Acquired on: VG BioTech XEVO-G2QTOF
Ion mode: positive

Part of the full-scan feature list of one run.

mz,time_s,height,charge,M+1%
205.089,307,5.9e1,-,-
463.170,308,8.9e1,-,-
145.100,308,5.4e1,-,-
510.187,310,9.7e2,-,-
155.081,310,1.5e2,-,-
173.095,311,3.2e2,-,-
511.181,311,2.0e2,-,-
481.189,311,1.7e2,-,-
147.076,311,1.5e2,-,-
159.080,311,1.3e2,-,-
221.076,311,9.9e1,-,-
185.096,311,5.8e1,-,-
221.090,312,6.2e1,-,-
511.204,313,8.1e1,-,-
172.079,313,1.8e1,-,-
473.161,313,3.8e2,-,-
175.075,313,6.7e1,-,-
339.135,313,5.2e1,-,-
509.181,314,3.9e3,1,36
473.155,314,3.5e2,-,-
492.176,314,2.7e2,1,39
197.091,314,6.4e1,-,-
163.077,314,3.0e1,-,-
445.162,314,1.3e2,-,-
481.173,314,5.5e1,-,-
197.101,314,3.6e1,-,-
179.083,315,1.1e2,-,-
145.064,315,8.7e1,-,-
445.178,315,6.7e1,-,-
512.200,315,1.1e2,-,-
494.189,318,1.7e2,-,-
211.110,318,2.9e1,-,-
476.181,319,1.7e2,-,-
593.168,319,6.6e1,-,-
475.176,319,3.0e2,-,-
465.176,326,5.9e1,-,-
499.186,327,1.1e2,-,-
481.202,328,2.2e2,-,-
482.197,328,1.1e2,-,-
473.150,328,3.2e1,-,-
527.193,329,2.9e3,1,36
509.185,329,7.0e2,1,43
483.198,329,6.2e1,-,-
482.177,329,1.0e2,-,-
499.207,329,8.9e1,-,-
481.180,330,3.0e2,-,-
510.178,330,2.1e2,-,-
171.080,330,6.9e1,-,-
492.172,332,6.5e1,-,-
451.139,333,6.0e1,-,-
529.218,335,8.2e1,-,-
528.202,335,2.9e2,-,-
429.174,336,4.7e1,-,-
510.172,336,9.2e1,-,-
529.185,336,6.6e1,-,-
147.081,342,5.5e1,-,-
509.170,342,1.9e2,-,-
463.182,342,9.1e1,-,-
155.086,342,6.6e1,-,-
509.186,343,3.6e2,1,46
463.166,343,1.3e2,-,-
491.167,343,1.8e2,-,-
485.192,349,8.1e1,-,-
493.180,350,3.9e2,-,-
591.170,350,9.3e1,-,-
511.201,351,2.4e2,-,-
494.196,351,1.4e2,-,-
485.216,351,9.6e1,-,-
483.201,352,2.6e3,1,32
609.164,352,1.0e3,1,27
465.186,352,3.4e2,-,-
511.190,352,2.3e2,-,-
466.198,352,1.0e2,-,-
493.189,359,1.2e2,-,-
491.169,362,1.4e3,1,20
509.181,362,1.1e3,-,-
225.087,365,2.8e1,-,-
423.282,378,1.6e2,-,-
424.300,378,5.9e1,-,-
424.285,379,5.1e1,-,-
509.181,381,1.4e3,1,18
509.187,383,2.6e2,-,-
171.078,397,1.1e2,-,-
437.150,397,4.0e1,-,-
527.192,398,1.9e3,1,37
528.190,398,3.9e2,1,43
511.201,398,4.7e1,-,-
491.169,398,3.2e2,-,-
465.158,398,1.8e2,-,-
493.196,398,1.2e2,-,-
199.071,398,3.5e1,-,-
509.184,398,1.4e3,1,24
529.179,398,6.5e1,-,-
476.179,463,8.1e1,-,-
143.084,463,5.2e1,-,-
511.198,463,1.6e3,1,48
511.193,464,1.6e3,1,50
493.185,464,1.2e3,1,49
155.087,464,5.3e1,-,-
451.175,465,9.5e1,-,-
